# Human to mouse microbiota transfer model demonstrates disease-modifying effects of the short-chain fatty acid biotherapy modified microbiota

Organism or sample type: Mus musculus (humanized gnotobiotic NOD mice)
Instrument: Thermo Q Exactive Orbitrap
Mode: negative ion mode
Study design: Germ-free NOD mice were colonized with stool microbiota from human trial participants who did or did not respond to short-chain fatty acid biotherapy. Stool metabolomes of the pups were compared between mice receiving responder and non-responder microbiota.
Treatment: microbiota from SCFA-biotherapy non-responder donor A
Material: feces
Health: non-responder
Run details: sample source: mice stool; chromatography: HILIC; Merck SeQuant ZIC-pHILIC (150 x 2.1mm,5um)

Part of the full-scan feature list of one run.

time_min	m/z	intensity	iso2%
3.16	660.3557	7.7e5	-
3.16	893.3616	6.5e5	-
3.18	567.4619	2.6e6	-
3.18	459.3449	1.0e6	-
3.18	429.3729	8.2e5	-
3.18	631.4944	8.1e5	-
3.18	583.4570	7.4e5	-
3.18	561.3191	7.2e5	-
3.18	476.3443	5.4e5	-
3.19	337.3111	2.3e6	-
3.19	339.1995	1.5e6	-
3.19	365.3423	1.3e6	-
3.19	589.4457	1.3e6	-
3.19	415.3577	1.2e6	-
3.19	505.2625	6.1e5	-
3.19	303.7279	5.9e5	-
3.21	566.3514	1.9e6	-
3.21	551.3354	1.9e6	-
3.21	496.3136	1.5e6	-
3.21	505.2986	1.3e6	-
3.21	590.4491	8.4e5	-
3.22	524.3081	1.4e6	-
3.22	281.2892	8.9e5	-
3.22	441.2996	8.7e5	-
3.24	279.2848	2.4e6	-
3.24	463.2884	1.7e6	-
3.25	286.2224	2.1e6	-
3.25	356.7320	1.6e6	-
3.25	94.9804	1.4e6	-
3.25	524.2313	1.1e6	-
3.33	311.1684	3.1e6	-
3.34	482.2584	2.7e6	-
3.37	475.3419	2.9e6	-
3.39	275.2018	3.1e6	-
3.39	495.2761	2.9e6	-
3.39	461.3616	2.6e6	-
3.39	567.4626	2.5e6	-
3.42	483.2743	3.3e6	-
3.44	247.1355	3.2e6	-
3.47	92.0655	2.1e6	-
3.53	533.4560	2.1e6	-
3.56	269.2120	3.3e6	-
3.56	265.2168	3.2e6	-
3.56	510.2909	3.0e6	-
3.56	325.2379	2.9e6	-
3.57	225.1858	2.7e6	-
3.59	270.2518	3.2e6	-
3.59	538.3209	2.5e6	-
3.60	349.2385	2.3e6	-
3.62	513.2881	2.4e6	-
3.63	568.3019	2.4e6	-
3.63	313.2200	2.1e6	-
3.63	247.1356	1.9e6	-
3.63	508.3170	1.8e6	-
3.65	272.2316	2.4e6	-
3.65	569.3140	2.1e6	-
3.68	415.2812	2.8e6	-
3.68	309.2228	2.6e6	-
3.68	216.6252	1.9e6	-
3.69	553.3184	3.0e6	-
3.69	369.2639	2.5e6	-
3.69	321.2068	2.4e6	-
3.69	524.2998	2.1e6	-
3.69	319.2229	1.4e6	-
3.71	551.3041	2.2e6	-
3.72	447.3462	2.8e6	-
3.72	563.2676	2.6e6	-
3.72	307.1913	2.0e6	-
3.72	269.1495	1.9e6	-
3.72	345.2092	1.8e6	-
3.72	459.3466	1.7e6	-
3.72	185.1546	1.7e6	-
3.74	475.2899	3.2e6	-
3.74	275.2018	1.8e6	-
3.75	371.2428	2.2e6	-
3.77	469.2926	1.2e6	-
3.78	281.2994	2.6e6	-
3.78	579.2665	2.3e6	-
3.78	255.2776	1.7e6	-
3.78	446.3358	1.4e6	-
3.80	471.7539	1.8e6	-
3.81	349.6918	2.5e6	-
3.81	459.3749	1.9e6	-
3.81	325.1837	1.8e6	-
3.81	461.3625	1.7e6	-
3.83	503.3250	3.1e6	-
3.83	263.6321	2.2e6	-
3.84	246.1546	2.1e6	-
3.84	268.1674	1.8e6	-
3.84	357.2641	1.8e6	-
3.84	537.3181	1.7e6	-
3.84	322.1168	1.7e6	-
3.84	277.1744	1.6e6	-
3.84	163.1233	1.3e6	-
3.86	852.4801	2.6e6	-
3.86	494.3378	2.2e6	-
3.86	335.1859	1.9e6	-
3.86	356.2551	1.8e6	-
3.86	169.0868	1.5e6	-
3.87	521.3328	3.0e6	-
3.87	305.2042	1.4e6	-
3.89	535.3107	2.2e6	-
3.89	376.2942	2.0e6	-
3.89	281.1759	1.2e6	-
3.90	457.2805	3.0e6	-
3.90	158.1265	1.8e6	-
3.92	478.2937	3.1e6	-
3.92	377.2325	3.0e6	-
3.92	533.2969	2.6e6	-
3.92	283.6386	2.2e6	-
3.92	281.2899	2.1e6	-
3.92	179.5928	1.9e6	-
3.92	275.1482	1.6e6	-
3.92	214.1889	1.3e6	-
3.93	431.3159	2.7e6	-
3.93	262.1405	2.0e6	-
3.95	376.2231	2.5e6	-
3.96	518.3079	1.9e6	-
3.96	450.2610	1.9e6	-
3.96	199.1339	1.9e6	-
3.96	470.3359	1.3e6	-
3.98	267.1601	1.8e6	-
3.99	447.3118	3.1e6	-
3.99	375.2180	2.6e6	-
3.99	281.2068	2.5e6	-
3.99	468.2372	1.6e6	-
4.01	322.7455	2.9e6	-
4.01	361.1499	1.9e6	-
4.01	275.1299	1.8e6	-
4.01	225.1500	1.3e6	-
4.02	291.1377	2.7e6	-
4.02	330.1345	2.1e6	-
4.02	477.3573	1.9e6	-
4.04	143.1075	2.7e6	-
4.04	459.3756	1.8e6	-
4.05	541.2665	2.7e6	-
4.05	443.2187	2.4e6	-
4.05	357.2276	1.9e6	-
4.05	326.2091	1.7e6	-
4.05	200.1736	1.7e6	-
4.05	513.2877	1.6e6	-
4.05	337.3112	1.4e6	-
4.05	461.3289	1.1e6	-
4.07	342.2398	2.9e6	-
4.07	256.1404	2.5e6	-
4.07	343.2470	1.5e6	-
4.07	322.1169	1.4e6	-
4.08	359.2801	2.7e6	-
4.08	408.2119	1.4e6	-
4.10	325.2380	1.5e6	-
4.10	405.1918	1.4e6	-
4.11	433.3317	3.2e6	-
4.11	235.1704	1.8e6	-
4.11	431.0980	1.7e6	-
4.13	390.2729	2.0e6	-
4.14	298.1752	2.5e6	-
4.14	563.3322	1.5e6	-
4.14	538.3235	1.4e6	-
4.16	360.1941	2.1e6	-
4.16	281.1971	2.1e6	-
4.16	473.3285	1.6e6	-
4.16	593.3343	1.4e6	-
4.17	255.1602	2.6e6	-
4.17	219.1753	2.5e6	-
4.17	351.2173	2.1e6	-
4.17	197.1181	1.3e6	-
4.19	810.4713	2.3e6	-
4.19	476.2402	1.9e6	-
4.19	450.2614	1.6e6	-
4.19	387.2371	1.6e6	-
4.19	281.1482	1.4e6	-
4.19	379.2128	1.2e6	-
4.21	395.2431	2.7e6	-
4.21	444.2165	1.8e6	-
4.21	313.2024	1.6e6	-
4.22	340.1875	3.0e6	-
4.22	254.1252	2.3e6	-
4.22	512.2691	1.7e6	-
4.22	551.3058	1.6e6	-
4.24	389.1965	1.6e6	-
4.24	321.1460	1.4e6	-
4.25	249.0958	1.8e6	-
4.25	408.2121	1.7e6	-
4.25	278.1813	1.7e6	-
4.25	357.2287	1.5e6	-
4.25	241.1447	1.4e6	-
4.27	459.3754	2.2e6	-
4.27	407.1745	1.5e6	-
4.27	494.2970	1.4e6	-
4.28	279.1735	2.0e6	-
4.28	422.2671	1.8e6	-
4.28	188.0961	1.5e6	-
4.28	268.2362	1.5e6	-
4.28	246.1544	1.4e6	-
4.28	275.1496	1.4e6	-
4.30	425.2510	3.0e6	-
4.30	413.2084	2.3e6	-
4.30	365.1960	1.9e6	-
4.30	390.2729	1.9e6	-
4.30	297.6580	1.7e6	-
